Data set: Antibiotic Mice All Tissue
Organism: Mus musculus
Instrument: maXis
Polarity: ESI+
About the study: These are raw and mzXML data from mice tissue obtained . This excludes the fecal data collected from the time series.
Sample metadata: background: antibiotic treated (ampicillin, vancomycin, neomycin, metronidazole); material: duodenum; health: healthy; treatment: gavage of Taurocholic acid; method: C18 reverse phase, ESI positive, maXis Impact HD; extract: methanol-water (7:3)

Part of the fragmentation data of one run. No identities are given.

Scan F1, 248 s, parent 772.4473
126.0213; I=42
337.2506; I=20
355.2579; I=32
462.2657; I=223
463.2685; I=75
480.2755; I=999
481.2785; I=289
482.2760; I=61
498.2868; I=222
499.2889; I=64
500.2825; I=25
516.2974; I=89
517.2986; I=26

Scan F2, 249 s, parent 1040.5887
126.0219; I=55
263.1357; I=65
462.2662; I=118
463.2637; I=55
480.2206; I=76
480.2768; I=999
481.2770; I=241
482.2707; I=153
483.2718; I=82
498.2713; I=182
499.2932; I=141
516.2934; I=141
520.3047; I=72
521.2976; I=53
524.2703; I=82
526.2706; I=76
532.3145; I=96
538.2719; I=149
538.3495; I=52
539.2863; I=65
540.2901; I=107
788.8636; I=52
1031.4454; I=69
1031.5880; I=357
1032.6050; I=300
1033.5790; I=149
1034.5955; I=52
1038.2441; I=58

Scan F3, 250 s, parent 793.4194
88.1017; I=65
126.0215; I=184
228.1340; I=84
229.1551; I=118
243.1739; I=54
328.2176; I=60
337.2496; I=68
355.2617; I=105
457.2384; I=60
462.2656; I=429
463.2709; I=129
480.2687; I=999
481.2852; I=348
482.2602; I=168
498.2819; I=285
499.2805; I=85
500.2837; I=152
516.2867; I=73
533.2899; I=62
534.3250; I=56
538.2715; I=82
556.3851; I=80
557.3403; I=65
677.8856; I=56
789.4753; I=78
790.4700; I=93
791.4215; I=57
793.4222; I=116

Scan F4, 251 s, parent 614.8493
102.0531; I=164
126.0203; I=308
129.1038; I=168
171.1101; I=108
199.1730; I=129
201.0889; I=144
201.1230; I=660
217.1523; I=319
229.1144; I=999
230.1204; I=227
242.1464; I=131
242.1841; I=170
258.1431; I=240
284.1400; I=113
284.1933; I=185
299.1732; I=203
330.1588; I=103
342.1997; I=112
355.2627; I=143
371.2293; I=114
387.1921; I=179
462.2638; I=181
480.2761; I=164
481.2728; I=108
485.2487; I=118
486.2544; I=141
502.2698; I=314
503.2563; I=183

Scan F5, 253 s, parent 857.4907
215.1699; I=76
229.1594; I=82
327.2376; I=88
335.2220; I=69
337.2575; I=112
355.2280; I=212
355.2621; I=100
356.2246; I=95
454.2613; I=270
455.2680; I=119
462.2691; I=154
480.1886; I=88
480.2759; I=919
481.2835; I=348
482.2571; I=98
482.2972; I=100
498.2782; I=272
499.2958; I=98
516.2972; I=121
596.3112; I=77
598.8418; I=139
599.3555; I=155
599.8594; I=999
600.3561; I=771
600.8553; I=402
601.3572; I=87
855.4240; I=109
857.4999; I=129

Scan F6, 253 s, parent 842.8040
126.0206; I=168
159.0821; I=72
187.1047; I=104
200.1368; I=65
206.1131; I=68
215.1373; I=82
217.1285; I=65
227.1090; I=71
244.1288; I=271
245.1304; I=90
319.2330; I=84
337.2526; I=77
368.6862; I=90
458.2403; I=104
462.2585; I=285
463.2651; I=115
464.2426; I=65
480.2747; I=999
481.2787; I=394
482.2784; I=96
498.2544; I=88
498.2863; I=76
516.3066; I=66
571.3300; I=79
584.7842; I=73
585.2781; I=79
618.3316; I=76
771.7335; I=82

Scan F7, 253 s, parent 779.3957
126.0191; I=144
155.1169; I=42
203.0970; I=42
215.1333; I=40
229.1538; I=60
242.1090; I=40
300.1386; I=45
337.2566; I=54
338.2415; I=61
342.1924; I=55
462.2671; I=226
463.2565; I=113
464.2737; I=50
465.2691; I=67
480.2747; I=999
481.2733; I=440
482.2728; I=208
483.2749; I=127
496.2682; I=43
498.2906; I=263
499.2959; I=71
500.2874; I=54
516.2981; I=118
518.2906; I=90
522.8215; I=42
532.2834; I=52
538.2620; I=47
654.4004; I=41

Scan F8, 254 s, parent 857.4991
126.0212; I=38
215.1366; I=47
226.1205; I=33
322.0415; I=43
337.2574; I=36
355.2257; I=87
454.2648; I=133
455.2781; I=70
462.2685; I=194
463.2721; I=93
480.2755; I=567
481.2762; I=176
482.2650; I=33
483.2639; I=35
498.2848; I=159
499.2916; I=72
516.3023; I=83
538.2887; I=44
596.3503; I=34
597.8325; I=33
598.8335; I=47
599.8550; I=999
600.3559; I=535
600.8511; I=125
601.3556; I=70
601.8234; I=53
764.3136; I=39
855.4086; I=36

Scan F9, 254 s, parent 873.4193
86.0957; I=100
120.0795; I=93
126.0253; I=283
185.1586; I=110
187.1030; I=136
199.1397; I=97
201.1222; I=161
203.1399; I=99
337.2473; I=178
355.2654; I=104
370.0894; I=121
388.0951; I=406
462.2650; I=221
473.1850; I=180
474.1872; I=100
480.2781; I=580
481.2928; I=244
483.1758; I=122
498.2733; I=139
501.1813; I=520
502.1847; I=128
572.2178; I=999
573.2207; I=342
574.2222; I=98
643.2543; I=674
644.2607; I=296
645.2596; I=134
756.3275; I=129

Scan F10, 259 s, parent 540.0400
86.0945; I=226
110.0696; I=175
120.0797; I=999
129.1044; I=305
132.1025; I=132
143.1152; I=120
148.0025; I=188
159.0903; I=127
177.0990; I=150
185.1290; I=125
185.1608; I=233
187.1453; I=135
197.1314; I=144
199.1797; I=201
201.1243; I=111
213.1558; I=140
215.1369; I=170
227.1778; I=106
229.1521; I=153
242.1890; I=125
244.0948; I=107
244.1610; I=134
247.1118; I=140
276.1328; I=174
502.2610; I=175
520.2582; I=240
521.2745; I=120
537.2698; I=165

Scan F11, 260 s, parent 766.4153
187.1080; I=104
187.1413; I=104
197.1253; I=95
215.1371; I=172
217.1169; I=78
237.1346; I=150
328.1624; I=80
386.2085; I=92
458.2367; I=89
460.2482; I=159
462.2650; I=277
478.2609; I=218
479.2649; I=82
480.2769; I=370
496.2709; I=504
497.2786; I=136
498.2819; I=260
511.2835; I=90
594.6557; I=999
594.9908; I=765
595.3227; I=394
595.6559; I=142
595.9901; I=119
656.3454; I=245
656.8459; I=247
763.3986; I=116
763.9145; I=177
764.4071; I=150

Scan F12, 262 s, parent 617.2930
120.0762; I=999
147.0792; I=368
153.1026; I=396
169.1341; I=410
184.1136; I=373
187.0763; I=561
197.1314; I=488
203.1250; I=400
207.1138; I=437
208.0661; I=451
212.9181; I=359
213.1502; I=400
233.1648; I=539
245.1290; I=488
255.1470; I=681
291.9362; I=437
308.2084; I=368
335.2346; I=990
338.2567; I=414
355.1954; I=359
384.1891; I=382
477.9941; I=442
492.2765; I=543
540.0250; I=580
558.0223; I=341
581.2612; I=870
614.3531; I=387
617.2891; I=640

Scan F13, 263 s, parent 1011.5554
337.2514; I=94
460.2510; I=65
461.2568; I=20
462.2665; I=999
463.2692; I=207
464.2815; I=273
465.2821; I=87
466.2763; I=29
478.2622; I=123
479.2625; I=33
480.2766; I=841
481.2807; I=141
482.2869; I=52
496.2728; I=329
497.2762; I=79
498.2848; I=651
499.2913; I=129
500.2908; I=34
514.2792; I=76
515.2874; I=24
516.3004; I=311
517.2994; I=46

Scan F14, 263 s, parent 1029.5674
337.2530; I=60
460.2514; I=20
462.2652; I=999
463.2693; I=240
464.2696; I=54
478.2623; I=45
480.2760; I=910
481.2796; I=240
482.2771; I=61
496.2712; I=94
497.2740; I=34
498.2866; I=865
499.2904; I=213
500.2865; I=48
514.2825; I=37
516.2971; I=416
517.3009; I=118
518.3011; I=25
1013.5731; I=26

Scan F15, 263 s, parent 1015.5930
337.2539; I=88
462.2681; I=999
463.2695; I=277
464.2743; I=132
465.2827; I=26
480.2787; I=626
481.2822; I=205
482.2821; I=72
496.2725; I=30
498.2890; I=549
499.2919; I=181
500.2909; I=46
516.3004; I=254
517.3026; I=83
518.2997; I=24
1015.5945; I=23

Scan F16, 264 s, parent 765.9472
337.2525; I=122
338.2537; I=40
462.2662; I=999
463.2692; I=310
464.2759; I=190
465.2843; I=61
480.2767; I=708
481.2803; I=187
482.2769; I=84
483.2786; I=21
498.2870; I=634
499.2903; I=229
500.2916; I=78
516.2993; I=347
517.3003; I=110
518.3005; I=40

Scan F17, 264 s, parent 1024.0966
462.2003; I=30
462.2677; I=441
463.2722; I=138
464.2733; I=38
465.2766; I=22
480.2768; I=472
481.2795; I=137
482.2845; I=45
496.2751; I=73
498.2887; I=999
499.2876; I=207
500.2906; I=61
501.2915; I=22
516.2967; I=925
517.3079; I=225
518.3024; I=71
519.3047; I=24
533.3364; I=24
997.5758; I=24
1013.5679; I=68
1014.5807; I=53
1015.5023; I=39
1015.5986; I=362
1016.6047; I=232
1017.5103; I=28
1017.5984; I=119
1018.5922; I=50
1019.6016; I=35

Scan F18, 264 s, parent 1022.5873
320.2642; I=41
462.2692; I=555
463.2715; I=132
464.2079; I=43
464.2816; I=76
478.2595; I=74
480.2726; I=461
481.2785; I=144
482.2764; I=89
496.2383; I=36
496.2791; I=76
498.1913; I=60
498.2883; I=953
499.2917; I=222
500.2900; I=298
501.2828; I=79
516.3013; I=999
517.3026; I=335
518.2971; I=74
1012.5408; I=65
1013.5798; I=75
1014.5765; I=44
1015.5889; I=236
1016.4863; I=37
1016.5878; I=225
1017.6124; I=61
1018.6021; I=39
1019.4797; I=37

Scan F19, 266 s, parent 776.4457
337.2513; I=95
338.2563; I=23
462.2676; I=999
463.2707; I=308
464.2702; I=87
480.2778; I=656
481.2811; I=215
482.2803; I=74
498.2887; I=597
499.2921; I=198
500.2910; I=62
516.2997; I=335
517.3033; I=121
518.3023; I=37

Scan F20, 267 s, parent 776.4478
337.2503; I=88
338.2534; I=26
462.2625; I=999
463.2660; I=297
464.2650; I=85
465.2722; I=21
480.2728; I=669
481.2766; I=212
482.2735; I=68
498.2831; I=585
499.2873; I=180
500.2864; I=62
516.2923; I=324
517.2959; I=93
518.2900; I=32

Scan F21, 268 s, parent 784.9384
120.0644; I=41
126.0286; I=43
227.1430; I=69
229.1536; I=42
263.1530; I=40
337.2513; I=99
338.2503; I=115
395.2491; I=45
462.2675; I=882
463.2701; I=320
464.2630; I=125
465.2678; I=70
480.2771; I=687
481.2799; I=133
482.2736; I=51
498.2097; I=40
498.2866; I=531
499.2900; I=243
500.2849; I=48
516.3000; I=420
517.3004; I=98
518.2994; I=52
520.2255; I=56
520.2595; I=81
538.1876; I=40
538.2747; I=999
539.2740; I=230
540.2808; I=144

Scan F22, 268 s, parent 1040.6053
462.2608; I=350
463.2679; I=138
464.2690; I=54
480.2789; I=425
481.2782; I=93
483.2764; I=46
498.2121; I=51
498.2869; I=471
499.2900; I=106
500.2436; I=41
500.2810; I=60
500.3064; I=53
501.2900; I=65
516.2967; I=669
517.2947; I=147
518.2986; I=130
519.3084; I=59
533.3220; I=300
534.3193; I=55
538.2764; I=208
539.2868; I=48
1013.5867; I=44
1031.5944; I=999
1032.5902; I=602
1033.6011; I=334
1034.6266; I=92
1035.5776; I=68
1036.5858; I=61

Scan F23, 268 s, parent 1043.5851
215.1371; I=41
462.2155; I=36
462.2646; I=377
463.2650; I=89
464.2755; I=42
480.2784; I=275
481.2794; I=146
498.2815; I=494
499.2904; I=164
500.2906; I=59
516.2452; I=36
516.2957; I=635
517.2981; I=149
518.3039; I=40
533.3161; I=281
534.3415; I=59
535.3176; I=53
538.2511; I=47
538.2867; I=89
539.2650; I=64
540.2744; I=33
541.2645; I=49
1031.5844; I=999
1032.5876; I=644
1033.3933; I=33
1033.5876; I=362
1034.5852; I=78
1035.6150; I=54

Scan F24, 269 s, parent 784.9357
120.0816; I=32
248.0934; I=37
296.2577; I=34
337.2517; I=78
413.2704; I=46
462.2659; I=654
463.2765; I=159
464.2614; I=86
465.2755; I=47
480.2754; I=567
481.2848; I=161
498.2881; I=333
499.2875; I=119
500.3079; I=47
502.2520; I=40
516.2988; I=216
517.2977; I=86
520.2773; I=80
521.2703; I=60
523.2869; I=30
533.3239; I=39
538.2255; I=100
538.2803; I=999
539.2087; I=32
539.2810; I=246
540.2721; I=113
545.2765; I=40
781.4164; I=32

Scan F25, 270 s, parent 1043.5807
337.2504; I=47
462.2720; I=304
463.2700; I=50
464.2637; I=41
480.2722; I=467
481.2740; I=114
482.2867; I=89
498.2880; I=502
499.2899; I=112
500.2896; I=61
501.3052; I=38
516.2994; I=532
517.2994; I=161
518.2870; I=45
519.3116; I=37
533.3216; I=416
534.3199; I=49
535.3253; I=122
538.2737; I=90
1013.5482; I=37
1031.4952; I=83
1031.5931; I=999
1032.4810; I=63
1032.5914; I=671
1033.5928; I=456
1034.5975; I=105
1035.5850; I=102
1036.5533; I=41

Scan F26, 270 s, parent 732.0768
129.1035; I=100
147.0753; I=85
198.1234; I=57
215.1027; I=40
227.1024; I=51
227.1753; I=45
229.1584; I=44
244.1275; I=999
245.1228; I=166
276.1207; I=42
300.1978; I=39
315.1621; I=126
327.2202; I=44
337.2460; I=65
338.2766; I=43
381.8003; I=37
427.2924; I=43
454.3172; I=38
459.1840; I=37
462.2651; I=255
463.2702; I=122
464.2529; I=51
480.2776; I=107
481.2843; I=56
498.3020; I=53
505.2002; I=44
586.2640; I=43
699.3527; I=44

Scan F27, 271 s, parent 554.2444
91.0556; I=42
112.0451; I=41
130.0809; I=57
156.0985; I=53
196.0979; I=42
201.1263; I=74
214.0992; I=44
215.1540; I=51
230.1551; I=46
261.1157; I=52
270.1631; I=44
298.2556; I=48
413.2787; I=42
437.1766; I=42
501.2267; I=42
516.3273; I=48
518.2177; I=74
536.2321; I=187
537.2292; I=98
552.2125; I=43
554.2413; I=999

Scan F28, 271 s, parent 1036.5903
337.2522; I=98
338.2572; I=46
462.1797; I=21
462.2650; I=999
463.2681; I=601
464.2674; I=241
465.2697; I=39
480.2762; I=770
481.2802; I=540
482.2789; I=211
483.2805; I=68
498.2863; I=854
499.2899; I=594
500.2899; I=257
501.2895; I=64
516.2975; I=434
517.3013; I=313
518.2990; I=143
519.2988; I=36
1014.5814; I=24
1031.5912; I=119
1032.5911; I=221
1033.5952; I=188
1034.5967; I=76

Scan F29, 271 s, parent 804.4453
126.0197; I=83
171.1240; I=65
210.0421; I=74
213.0908; I=68
229.1520; I=130
311.1651; I=80
316.1470; I=191
326.1704; I=78
337.2546; I=231
338.2597; I=130
342.2045; I=104
376.1975; I=66
455.2271; I=64
462.2668; I=999
463.2579; I=118
464.2661; I=65
480.2825; I=206
481.2707; I=79
516.1904; I=163
516.3207; I=86
518.1895; I=62
533.2320; I=67
534.1890; I=113
538.2880; I=130
558.1833; I=66
559.2656; I=80
560.2843; I=75
579.3964; I=78

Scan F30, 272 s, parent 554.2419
87.1010; I=57
121.0992; I=71
130.0823; I=65
136.0714; I=63
146.1032; I=55
183.1212; I=59
184.1509; I=48
187.1443; I=52
197.1260; I=55
199.1516; I=52
207.1117; I=71
216.1591; I=47
230.1279; I=46
276.1007; I=44
277.1215; I=44
320.2473; I=47
390.1873; I=52
395.2406; I=62
415.2423; I=45
536.2242; I=108
536.2642; I=126
537.2320; I=62
554.2451; I=999

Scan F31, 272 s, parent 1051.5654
236.0374; I=41
462.2115; I=42
462.2650; I=436
463.2666; I=90
464.2479; I=40
480.2726; I=439
481.2750; I=204
482.2698; I=51
498.2842; I=860
499.2807; I=210
500.2785; I=56
516.2961; I=744
517.2980; I=172
518.2934; I=128
531.8245; I=40
533.2747; I=65
533.3192; I=373
534.3274; I=168
535.3292; I=86
537.2766; I=44
538.2807; I=297
539.2749; I=49
883.5065; I=48
1031.5857; I=999
1032.5919; I=528
1033.5919; I=364
1034.6051; I=119
1048.6067; I=54

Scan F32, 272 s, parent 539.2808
148.0018; I=999
149.9947; I=163
161.1356; I=79
187.1428; I=93
209.0926; I=84
227.1383; I=77
319.2387; I=103
337.2628; I=102
338.2533; I=110
359.2363; I=112
377.2434; I=124
395.2534; I=448
396.2516; I=150
413.2605; I=457
414.2758; I=99
454.2289; I=73
463.2652; I=104
465.2620; I=112
466.2416; I=103
484.2471; I=506
485.2452; I=163
501.2212; I=75
502.2071; I=97
502.2598; I=385
503.2595; I=74
520.2742; I=255
521.2707; I=78
522.2637; I=96

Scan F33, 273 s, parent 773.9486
337.2538; I=105
338.2579; I=24
462.2701; I=999
463.2736; I=281
464.2715; I=85
465.2664; I=22
480.2803; I=676
481.2822; I=218
482.2776; I=70
498.2913; I=649
499.2950; I=168
500.2921; I=61
516.3029; I=337
517.3062; I=93
518.3044; I=34

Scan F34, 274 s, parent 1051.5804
337.2519; I=74
462.2597; I=496
463.2734; I=132
480.2674; I=404
481.2641; I=200
482.2801; I=70
498.2860; I=464
499.2858; I=238
500.2986; I=93
516.2043; I=60
516.2965; I=999
517.2916; I=249
533.3229; I=623
534.3281; I=211
535.2820; I=86
538.2739; I=318
539.0635; I=62
539.2216; I=66
539.2744; I=147
924.9936; I=62
1031.5931; I=874
1032.5925; I=566
1033.4655; I=75
1033.6100; I=429
1034.5717; I=118
1034.6293; I=200
1035.5941; I=72
1048.6045; I=62

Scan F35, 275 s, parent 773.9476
337.2513; I=115
338.2551; I=31
462.2674; I=999
463.2708; I=307
464.2697; I=104
480.2786; I=666
481.2827; I=208
482.2775; I=66
498.2894; I=644
499.2932; I=175
500.2913; I=52
516.3005; I=320
517.3038; I=86
518.2992; I=33

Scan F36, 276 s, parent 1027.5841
462.2639; I=326
463.2676; I=77
480.2748; I=532
481.2763; I=97
498.2852; I=999
499.2890; I=180
516.2967; I=983
517.3007; I=152
1013.5813; I=64
1014.5685; I=25

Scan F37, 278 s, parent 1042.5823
208.0664; I=78
229.1516; I=53
263.1353; I=49
337.2440; I=86
462.2645; I=743
463.2680; I=178
480.2780; I=513
481.2786; I=237
498.2866; I=672
499.2863; I=234
500.2985; I=80
502.3023; I=61
516.2987; I=816
517.3077; I=306
518.3034; I=123
533.3210; I=258
534.3272; I=101
538.1572; I=63
538.2756; I=470
539.2777; I=53
1013.5880; I=71
1031.4962; I=81
1031.5828; I=999
1032.5930; I=646
1033.5961; I=388
1034.5933; I=153
1035.5833; I=148
1036.5999; I=59

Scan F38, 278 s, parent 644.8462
120.0799; I=80
159.0896; I=83
183.1075; I=51
214.1312; I=61
215.1337; I=69
227.1702; I=65
229.1538; I=156
263.1372; I=999
264.1378; I=114
272.1222; I=52
288.1147; I=67
337.2429; I=85
342.2325; I=134
343.2346; I=87
372.1821; I=66
381.2591; I=57
385.2080; I=83
434.1704; I=58
456.2475; I=76
462.2663; I=245
463.2601; I=60
464.2810; I=59
480.2768; I=76
498.3002; I=73
554.2383; I=222
556.2311; I=80
557.2497; I=54
566.2969; I=53

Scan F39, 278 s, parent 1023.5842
188.1059; I=66
244.1213; I=67
326.2267; I=77
337.2574; I=87
462.2653; I=999
463.2747; I=314
480.2772; I=623
481.2728; I=277
482.2577; I=118
497.2684; I=59
498.2868; I=742
500.2790; I=61
516.2990; I=565
517.3173; I=91
518.3028; I=108
520.2660; I=61
538.2739; I=150
539.2828; I=79
540.2989; I=88
541.2650; I=62
707.1090; I=69
766.9066; I=98
1011.5453; I=67
1013.5964; I=87
1014.0532; I=64
1014.5650; I=93
1015.5859; I=118
1020.4777; I=77

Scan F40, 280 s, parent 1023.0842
130.0522; I=55
337.2468; I=209
338.2578; I=57
430.2911; I=69
461.9082; I=71
462.2619; I=999
463.2111; I=73
463.2665; I=223
464.2660; I=122
480.2773; I=633
481.2855; I=141
483.2962; I=60
498.2983; I=402
499.2883; I=215
500.2876; I=154
503.7725; I=64
516.2979; I=463
517.3020; I=194
533.3264; I=114
534.3284; I=83
538.2795; I=205
539.2866; I=104
560.2711; I=72
894.0225; I=55
1013.5588; I=144
1014.5636; I=58
1015.5917; I=85
1019.5474; I=93

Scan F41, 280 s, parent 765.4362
120.0791; I=94
147.0766; I=72
173.1246; I=69
201.1209; I=67
209.1327; I=74
211.1442; I=73
215.1420; I=79
217.1152; I=159
258.1094; I=71
260.1537; I=81
263.1432; I=86
337.2489; I=168
338.2537; I=91
352.1611; I=99
462.2639; I=999
463.2705; I=151
464.2713; I=148
480.1956; I=75
480.2744; I=560
481.2773; I=339
482.2845; I=89
486.1987; I=71
498.2890; I=559
499.2927; I=106
500.3028; I=86
516.2920; I=244
539.2864; I=90
622.0358; I=84

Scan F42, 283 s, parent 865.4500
120.0827; I=121
129.1021; I=219
136.0729; I=117
155.0795; I=131
159.0884; I=128
171.1163; I=130
199.1017; I=127
212.1027; I=121
256.1339; I=467
260.1082; I=158
263.1384; I=157
270.1815; I=137
280.1641; I=235
295.1397; I=231
298.1786; I=128
313.1495; I=118
337.2542; I=239
394.2027; I=137
436.2181; I=999
437.2261; I=226
454.2311; I=269
462.2684; I=488
463.2657; I=125
535.2891; I=752
536.2952; I=193
553.2980; I=202
554.2969; I=131
610.3292; I=149

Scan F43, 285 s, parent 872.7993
86.0944; I=21
102.0504; I=24
120.0787; I=46
136.0735; I=27
157.0904; I=29
185.0945; I=45
201.1219; I=28
219.1453; I=22
229.1224; I=21
229.1548; I=41
263.1357; I=36
298.1747; I=38
316.1895; I=999
317.1911; I=124
435.1909; I=23
436.1872; I=22
457.2547; I=30
462.2694; I=185
463.2630; I=112
464.2820; I=41
480.2844; I=89
481.2728; I=23
498.2950; I=50
520.2793; I=28
538.2849; I=25
679.3356; I=25
807.3899; I=36
872.7971; I=39

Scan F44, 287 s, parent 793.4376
102.0567; I=181
171.1470; I=136
199.1797; I=179
201.1214; I=138
215.1334; I=130
227.1769; I=719
228.1799; I=158
229.1557; I=122
230.1111; I=122
263.1394; I=503
326.2418; I=840
327.2421; I=195
362.2054; I=115
397.3033; I=128
419.2250; I=218
425.3077; I=620
462.2668; I=475
463.2715; I=185
475.2950; I=202
480.2786; I=162
489.3108; I=129
504.3168; I=212
532.3151; I=999
533.3156; I=223
588.3760; I=443
589.3819; I=192
715.3668; I=147
793.4380; I=139

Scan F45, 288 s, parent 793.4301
199.1781; I=136
227.1727; I=424
229.1496; I=72
263.1375; I=470
264.1381; I=85
326.2394; I=461
327.2443; I=67
362.1993; I=78
387.2280; I=66
397.3152; I=121
419.2249; I=290
420.2285; I=70
425.3109; I=313
426.3087; I=75
462.2685; I=133
480.2663; I=79
489.3027; I=129
499.2540; I=71
504.3173; I=195
505.3155; I=65
514.2947; I=117
532.3093; I=999
533.3074; I=235
534.3223; I=62
560.3858; I=95
588.3776; I=221
589.3713; I=136
793.4349; I=160

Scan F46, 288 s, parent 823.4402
187.1460; I=82
215.1402; I=82
229.1533; I=638
245.1213; I=88
262.1533; I=103
277.1171; I=114
337.2529; I=83
387.2357; I=136
392.1964; I=87
415.2260; I=223
417.2312; I=245
462.2648; I=405
463.2630; I=213
480.2762; I=120
486.2401; I=85
521.2330; I=123
534.3091; I=83
562.2979; I=448
563.3107; I=236
652.3307; I=999
653.3303; I=374
654.3370; I=149
663.3461; I=100
691.3583; I=215
692.3449; I=307
718.0533; I=89
804.4229; I=130
823.4374; I=511

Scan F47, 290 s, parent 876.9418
161.0906; I=159
171.1108; I=133
186.1216; I=123
214.1137; I=277
257.1567; I=208
260.1600; I=257
285.1469; I=384
317.1762; I=282
330.1278; I=165
356.1897; I=237
374.2012; I=999
375.1994; I=129
401.1631; I=714
402.1642; I=139
445.2356; I=659
446.2362; I=133
462.2657; I=127
500.2296; I=486
501.2340; I=170
502.2930; I=219
520.3099; I=377
558.3193; I=147
587.2653; I=171
716.3174; I=174
747.3748; I=146
796.8954; I=195
797.3991; I=162
805.3734; I=129

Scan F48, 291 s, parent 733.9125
86.0954; I=132
159.0941; I=56
173.1296; I=75
183.1353; I=64
201.1200; I=103
203.1108; I=57
211.1521; I=54
215.1357; I=999
216.1421; I=97
227.1801; I=55
229.1009; I=66
229.1524; I=117
233.1624; I=55
243.1324; I=56
244.1239; I=60
261.1522; I=59
263.1348; I=97
272.1194; I=172
310.2103; I=57
327.1899; I=62
328.2243; I=102
423.2952; I=89
463.2730; I=56
504.3152; I=59
520.3257; I=110
615.3438; I=53
637.4340; I=64
731.3651; I=108

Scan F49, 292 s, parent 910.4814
120.0788; I=33
132.1020; I=51
185.0915; I=92
245.1832; I=186
246.1964; I=56
270.1833; I=34
280.1636; I=83
298.1783; I=47
301.1543; I=35
334.1511; I=34
388.2175; I=55
401.1647; I=111
429.2704; I=999
430.2738; I=209
445.2369; I=47
462.2761; I=62
502.2912; I=71
516.2782; I=51
520.3030; I=119
521.2901; I=40
522.2818; I=35
576.3393; I=114
578.3102; I=57
579.3151; I=78
747.3805; I=36
792.4396; I=38
815.5093; I=49
910.4800; I=131

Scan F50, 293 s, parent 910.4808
167.0800; I=107
185.0900; I=64
245.1836; I=209
261.1661; I=44
263.1284; I=61
280.1645; I=145
298.1396; I=57
299.1769; I=40
401.1599; I=59
429.2677; I=999
430.2700; I=228
431.2714; I=74
462.2662; I=47
463.2618; I=39
480.2644; I=53
481.2786; I=50
504.3116; I=160
514.1786; I=39
516.2736; I=54
520.3187; I=52
522.2815; I=71
522.3226; I=117
523.3209; I=88
538.3125; I=64
576.3355; I=90
580.3267; I=47
600.3642; I=47
792.4309; I=42

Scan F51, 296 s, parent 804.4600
86.0976; I=95
101.0710; I=71
120.0747; I=105
147.0774; I=117
169.1305; I=107
173.1242; I=82
175.1051; I=70
185.1306; I=75
187.1100; I=100
197.1241; I=171
201.0828; I=82
201.1247; I=178
203.0928; I=88
229.1456; I=130
242.1508; I=72
272.1558; I=999
273.1536; I=165
303.1672; I=264
318.1801; I=85
330.1278; I=73
401.1600; I=156
402.1624; I=81
416.2445; I=132
444.2029; I=70
462.2646; I=205
463.2736; I=72
464.2784; I=101
500.2411; I=158
